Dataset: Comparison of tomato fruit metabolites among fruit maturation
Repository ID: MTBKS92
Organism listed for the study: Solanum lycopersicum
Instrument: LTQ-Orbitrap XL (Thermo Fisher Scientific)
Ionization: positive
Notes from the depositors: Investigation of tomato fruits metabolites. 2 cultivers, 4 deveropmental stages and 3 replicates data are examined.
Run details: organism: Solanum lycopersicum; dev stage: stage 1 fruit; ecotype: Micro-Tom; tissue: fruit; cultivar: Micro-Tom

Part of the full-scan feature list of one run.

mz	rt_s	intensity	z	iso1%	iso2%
251.070	79	1.5e5	-	-	-
282.120	79	1.4e5	-	-	-
256.129	79	1.4e5	-	-	-
482.107	79	1.3e5	-	-	-
470.144	79	1.2e5	-	-	-
160.060	79	1.1e5	-	-	-
290.135	79	1.1e5	-	-	-
309.088	79	1.0e5	-	-	-
233.059	79	9.4e4	-	-	-
344.134	79	8.9e4	-	-	-
123.055	79	8.8e4	-	-	-
218.102	79	8.3e4	-	-	-
116.071	79	8.0e4	-	-	-
211.058	79	7.8e4	-	-	-
111.008	79	7.5e4	-	-	-
198.633	79	7.2e4	-	-	-
427.100	79	7.0e4	-	-	-
274.092	79	6.8e4	-	-	-
136.062	79	6.7e4	-	-	-
321.093	79	5.8e4	-	-	-
174.113	79	5.7e4	-	-	-
152.057	79	5.5e4	-	-	-
337.076	79	5.1e4	-	-	-
410.074	79	4.8e4	-	-	-
393.046	79	4.5e4	-	-	-
327.257	79	4.2e4	-	-	-
206.066	80	3.8e5	-	-	-
120.066	80	2.9e5	-	-	-
170.081	80	2.4e5	-	-	-
250.038	80	1.4e5	-	-	-
144.066	80	1.4e5	-	-	-
151.152	80	1.4e5	-	-	-
154.086	80	1.4e5	-	-	-
192.087	80	9.7e4	-	-	-
142.638	80	7.3e4	-	-	-
137.060	80	6.2e4	-	-	-
594.115	80	5.9e4	-	-	-
786.142	80	5.7e4	-	-	-
152.071	80	4.6e4	-	-	-
613.159	80	4.3e4	-	-	-
247.165	80	4.1e4	-	-	-
308.021	81	4.3e5	2	20	-
402.088	81	2.8e5	1	14	-
631.008	81	2.3e5	-	-	-
404.035	81	1.9e5	2	31	-
666.209	81	1.1e5	-	-	-
224.095	81	1.1e5	-	-	-
173.140	81	7.8e4	-	-	-
393.983	81	6.9e4	-	-	-
193.038	81	6.9e4	-	-	-
344.091	81	6.8e4	-	-	-
210.073	81	5.3e4	-	-	-
407.043	81	5.2e4	-	-	-
621.053	81	4.8e4	-	-	-
500.048	81	4.2e4	-	-	-
791.085	81	3.9e4	-	-	-
437.973	82	4.0e5	-	-	-
615.035	82	2.8e5	1	19	-
599.058	82	2.4e5	-	-	-
601.047	82	9.9e4	-	-	-
807.062	82	9.2e4	-	-	-
436.985	82	6.8e4	-	-	-
650.214	82	5.5e4	-	-	-
442.976	82	4.9e4	-	-	-
113.035	84	3.6e5	-	-	-
245.077	84	3.4e5	-	-	-
360.150	84	3.3e5	-	-	-
314.144	84	1.3e5	-	-	-
437.104	84	7.1e4	-	-	-
233.113	84	6.2e4	-	-	-
422.166	84	6.1e4	-	-	-
429.025	84	3.8e4	-	-	-
105.055	85	2.5e5	-	-	-
267.107	85	2.3e5	-	-	-
305.063	85	1.9e5	-	-	-
631.198	85	1.6e5	1	27	-
212.008	85	1.2e5	-	-	-
423.008	85	7.9e4	-	-	-
513.054	85	6.7e4	-	-	-
469.145	85	4.6e4	-	-	-
158.045	86	3.6e5	-	-	-
221.092	86	2.5e5	-	-	-
398.202	86	2.2e5	-	-	-
225.043	86	1.4e5	-	-	-
241.155	86	1.4e5	1	15	-
402.161	86	7.5e4	-	-	-
193.082	86	7.3e4	-	-	-
584.219	86	4.4e4	-	-	-
448.181	88	2.1e5	1	11	-
307.150	88	2.0e5	-	-	-
287.980	88	1.8e5	-	-	-
214.011	88	1.3e5	-	-	-
322.107	88	1.0e5	-	-	-
422.002	88	5.6e4	-	-	-
136.508	88	4.9e4	-	-	-
236.999	88	4.7e4	-	-	-
175.087	88	4.3e4	-	-	-
584.067	88	4.0e4	-	-	-
570.076	88	3.8e4	-	-	-
214.071	89	1.2e5	-	-	-
232.082	89	1.2e5	-	-	-
182.086	89	1.2e5	-	-	-
357.129	89	1.1e5	-	-	-
182.076	89	9.3e4	-	-	-
220.082	89	5.7e4	-	-	-
363.176	89	5.2e4	-	-	-
294.155	89	4.6e4	-	-	-
392.228	89	4.0e4	-	-	-
133.099	90	9.4e4	-	-	-
458.166	90	8.7e4	-	-	-
300.192	90	8.6e4	-	-	-
262.998	90	8.5e4	-	-	-
413.155	90	7.1e4	-	-	-
478.192	90	5.7e4	-	-	-
395.145	90	4.2e4	-	-	-
524.197	91	2.6e5	1	21	-
176.092	91	2.5e5	-	-	-
188.055	91	1.8e5	-	-	-
147.044	91	1.6e5	-	-	-
123.044	91	1.4e5	-	-	-
369.129	91	1.3e5	-	-	-
362.086	91	1.2e5	-	-	-
363.155	91	1.1e5	-	-	-
119.049	91	9.6e4	-	-	-
492.207	91	8.6e4	-	-	-
319.150	91	7.7e4	-	-	-
428.027	91	6.7e4	-	-	-
506.187	91	6.6e4	-	-	-
397.056	91	6.3e4	-	-	-
307.186	91	6.2e4	-	-	-
170.045	91	6.0e4	-	-	-
868.272	91	5.9e4	-	-	-
590.094	91	5.8e4	-	-	-
578.244	91	5.6e4	-	-	-
620.055	91	5.0e4	-	-	-
139.050	91	4.5e4	-	-	-
609.101	91	3.9e4	-	-	-
226.011	91	3.8e4	-	-	-
475.192	93	1.6e5	1	20	-
434.202	93	1.0e5	1	15	-
198.633	93	7.0e4	-	-	-
812.272	93	4.7e4	-	-	-
616.224	93	4.0e4	-	-	-
206.102	94	3.7e5	1	10	-
166.072	94	9.7e4	-	-	-
408.186	94	8.2e4	-	-	-
456.207	94	6.2e4	-	-	-
442.228	94	5.9e4	-	-	-
366.133	94	5.1e4	-	-	-
490.240	94	4.8e4	-	-	-
132.113	94	4.6e4	-	-	-
438.270	94	3.8e4	-	-	-
276.108	95	2.4e5	1	11	-
328.125	95	1.9e5	1	13	-
431.202	95	1.2e5	-	-	-
425.213	95	9.7e4	-	-	-
427.017	95	8.5e4	-	-	-
818.293	95	7.0e4	-	-	-
376.233	95	4.5e4	-	-	-
136.062	96	3.9e5	-	-	-
474.218	96	1.9e5	1	20	-
312.165	96	5.4e4	-	-	-
186.076	96	5.3e4	-	-	-
278.087	96	4.9e4	-	-	-
566.244	96	4.3e4	-	-	-
263.197	96	4.1e4	-	-	-
384.223	97	2.8e5	1	20	-
139.095	97	2.3e5	-	-	-
269.101	97	1.2e5	-	-	-
378.081	97	6.4e4	-	-	-
414.176	97	6.2e4	-	-	-
332.074	97	5.2e4	-	-	-
378.048	97	5.0e4	-	-	-
132.104	99	2.2e5	-	-	-
390.212	99	1.2e5	1	20	-
704.224	99	6.2e4	-	-	-
261.144	99	5.0e4	-	-	-
138.094	99	4.0e4	-	-	-
327.155	100	5.9e4	-	-	-
191.103	100	5.7e4	-	-	-
198.634	100	5.1e4	-	-	-
121.067	100	5.0e4	-	-	-
187.155	101	7.5e4	-	-	-
242.982	101	4.1e4	-	-	-
327.216	101	4.0e4	-	-	-
190.071	103	2.7e5	-	-	-
290.123	103	6.6e4	-	-	-
154.050	103	6.4e4	-	-	-
172.060	103	6.3e4	-	-	-
388.208	103	4.1e4	-	-	-
327.210	103	4.0e4	-	-	-
368.155	103	3.9e4	-	-	-
426.009	103	3.9e4	-	-	-
233.113	104	9.1e4	-	-	-
270.155	106	3.5e5	1	13	-
229.155	106	1.9e5	1	10	-
291.084	106	7.8e4	-	-	-
267.098	107	1.0e5	-	-	-
167.136	107	7.7e4	-	-	-
333.265	107	5.8e4	-	-	-
429.223	107	5.8e4	-	-	-
149.081	107	4.8e4	-	-	-
512.197	109	2.4e5	1	21	-
328.160	109	1.3e5	1	12	-
336.122	109	8.9e4	-	-	-
680.225	109	5.4e4	-	-	-
158.623	109	5.0e4	-	-	-
171.065	109	4.4e4	-	-	-
322.055	109	4.0e4	-	-	-
322.107	111	1.2e5	-	-	-
284.134	111	6.6e4	-	-	-
383.145	112	1.0e5	1	15	-
432.234	112	8.6e4	-	-	-
614.229	116	1.9e5	1	25	-
234.097	116	4.6e4	-	-	-
195.088	118	2.8e5	1	12	-
380.155	118	4.6e4	-	-	-
115.039	119	3.3e5	1	6	-
322.150	119	8.9e4	-	-	-
182.129	119	6.4e4	-	-	-
315.048	119	4.4e4	-	-	-
325.113	123	3.7e5	1	12	-
298.150	123	1.8e5	1	11	-
473.105	123	1.1e5	1	25	-
379.160	123	8.0e4	1	25	-
886.319	123	6.1e4	-	-	-
280.995	123	5.2e4	-	-	-
174.076	123	5.0e4	-	-	-
611.245	123	4.2e4	-	-	-
199.097	125	2.4e5	1	10	-
184.060	125	2.2e5	1	7	-
348.129	125	5.9e4	-	-	-
181.086	127	9.9e4	-	-	-
270.181	127	6.7e4	-	-	-
163.075	127	4.9e4	-	-	-
217.107	129	2.2e5	1	10	-
140.034	131	5.1e4	-	-	-
224.076	132	4.2e5	1	19	-
130.526	132	5.0e4	-	-	-
251.034	132	4.2e4	-	-	-
235.185	132	4.1e4	-	-	-
245.006	138	8.1e4	-	-	-
277.013	138	5.1e4	-	-	-
168.102	139	1.6e5	-	-	-
314.144	139	1.1e5	1	11	-
327.214	139	3.9e4	-	-	-
189.039	141	2.0e5	1	9	-
151.075	141	1.5e5	1	9	-
198.635	141	4.4e4	-	-	-
143.034	144	1.4e5	-	-	-
161.044	146	1.3e5	-	-	-
538.127	146	1.0e5	1	19	-
286.092	146	9.9e4	-	-	-
208.053	146	5.0e4	-	-	-
383.145	147	1.6e5	1	25	-
141.055	150	5.1e4	-	-	-
177.106	150	4.2e4	-	-	-
396.186	152	9.5e4	1	22	-
361.149	152	6.0e4	-	-	-
160.072	152	5.8e4	-	-	-
198.638	152	4.7e4	-	-	-
177.098	152	4.2e4	-	-	-
555.255	153	7.9e4	1	35	-
457.218	153	5.0e4	-	-	-
479.202	153	4.5e4	-	-	-
175.087	155	6.5e4	-	-	-
185.165	156	2.2e5	2	25	-
191.082	156	9.3e4	-	-	-
353.197	156	8.7e4	-	-	-
327.240	156	4.0e4	-	-	-
190.107	157	9.1e4	-	-	-
366.202	157	5.2e4	-	-	-
176.160	157	3.8e4	-	-	-
369.322	159	1.4e5	1	24	-
581.234	159	1.3e5	1	26	-
423.169	159	6.6e4	-	-	-
103.054	159	4.4e4	-	-	-
176.652	159	4.4e4	-	-	-
208.100	160	5.8e4	-	-	-
198.636	161	5.3e4	-	-	-
186.173	162	5.0e4	-	-	-
327.237	162	4.4e4	-	-	-
209.092	162	4.1e4	-	-	-
422.166	163	3.8e5	-	-	-
166.094	163	1.4e5	1	9	-
166.068	163	5.6e4	-	-	-
166.077	165	1.1e5	-	-	-
166.097	165	9.4e4	1	14	-
166.074	165	7.9e4	-	-	-
166.104	165	6.8e4	-	-	-
432.223	165	6.7e4	-	-	-
167.086	165	4.1e4	-	-	-
167.083	166	1.2e5	-	-	-
508.202	166	7.7e4	1	28	-
446.202	166	6.2e4	-	-	-
556.363	166	3.9e4	-	-	-
469.190	166	3.9e4	-	-	-
534.191	166	3.8e4	-	-	-
149.060	167	2.8e5	1	11	-
650.208	167	2.1e5	1	31	-
331.165	167	1.7e5	1	16	-
131.049	167	1.2e5	-	-	-
327.233	167	5.7e4	-	-	-
107.049	167	5.2e4	-	-	-
369.112	167	4.5e4	-	-	-
578.007	167	4.4e4	-	-	-
342.141	169	1.7e5	1	15	-
103.054	169	1.1e5	-	-	-
266.011	169	6.6e4	-	-	-
198.639	169	5.2e4	-	-	-
385.084	169	4.1e4	-	-	-
426.212	169	4.1e4	-	-	-
166.091	170	2.4e5	1	18	54
166.076	170	9.6e4	-	-	-
250.039	170	6.5e4	-	-	-
148.076	170	5.7e4	-	-	-
282.055	170	3.8e4	-	-	-
346.150	170	3.8e4	-	-	-
382.186	172	1.6e5	1	21	-
577.965	172	3.9e4	-	-	-
468.186	173	1.4e5	-	-	-
485.129	173	9.3e4	1	28	-
458.202	173	6.5e4	1	27	-
138.091	173	3.9e4	-	-	-
467.118	174	1.4e5	1	21	-
305.065	174	9.8e4	-	-	-
209.128	176	2.4e5	1	12	-
141.055	177	7.5e4	-	-	-
199.096	179	1.4e5	1	11	-
234.134	181	1.2e5	-	-	-
262.165	181	1.1e5	-	-	-
303.107	181	5.1e4	-	-	-
320.134	182	1.5e5	1	15	-
298.115	182	3.9e4	-	-	-
151.097	188	5.4e4	-	-	-
265.023	188	4.8e4	-	-	-
482.187	190	1.2e5	1	23	-
325.113	192	4.0e4	-	-	-
163.133	194	7.0e4	-	-	-
811.919	194	6.6e4	-	-	-
310.150	196	4.1e5	1	14	-
113.060	196	1.7e5	-	-	-
131.070	198	8.4e4	-	-	-
293.123	198	7.7e4	-	-	-
390.139	200	6.5e4	-	-	-
155.003	203	6.5e4	-	-	-
221.092	203	4.2e4	-	-	-
177.034	207	1.1e5	-	-	-
215.128	209	4.4e4	-	-	-
125.986	211	1.2e5	-	-	-
134.987	211	5.2e4	-	-	-
113.133	215	5.6e4	-	-	-
227.103	215	4.0e4	-	-	-
220.118	217	2.8e5	-	-	-
371.316	217	6.2e4	-	-	-
146.118	221	8.9e4	-	-	-
235.177	221	5.5e4	-	-	-
359.104	229	5.1e4	-	-	-
198.642	229	4.1e4	-	-	-
584.219	233	8.9e4	1	27	-
220.039	233	4.3e4	-	-	-
158.118	237	2.7e5	1	8	-
158.003	237	2.2e5	-	-	-
141.091	238	7.2e4	-	-	-
167.013	238	7.1e4	-	-	-
171.102	242	7.9e4	-	-	-
198.635	242	4.0e4	-	-	-
231.170	244	6.3e4	-	-	-
204.027	244	4.5e4	-	-	-
122.096	246	2.4e5	1	8	-
105.070	246	1.3e5	-	-	-
232.154	248	4.1e4	-	-	-
334.186	248	4.1e4	-	-	-
141.959	250	2.2e5	-	-	-
123.080	250	8.4e4	-	-	-
198.637	250	4.4e4	-	-	-
153.091	256	3.9e4	-	-	-
392.288	258	4.6e4	-	-	-
242.085	260	8.3e4	-	-	-
181.122	260	4.1e4	-	-	-
280.049	262	6.9e4	-	-	-
376.233	262	4.0e4	-	-	-
244.238	273	8.2e4	-	-	-
169.086	275	1.4e5	-	-	-
391.284	277	1.7e5	-	-	-
584.219	277	4.6e4	-	-	-
306.191	279	4.7e4	-	-	-
364.233	279	4.0e4	-	-	-
266.069	281	3.8e4	-	-	-
124.015	293	5.0e4	-	-	-
480.171	295	2.2e5	1	22	-
239.139	295	2.0e5	1	12	-
318.155	295	8.6e4	1	19	-
235.185	295	5.1e4	-	-	-
235.176	295	5.0e4	-	-	-
325.113	295	4.4e4	-	-	-
318.191	297	5.0e4	-	-	-
187.181	304	5.3e4	-	-	-
173.081	304	3.9e4	-	-	-
452.176	306	4.0e5	1	18	-
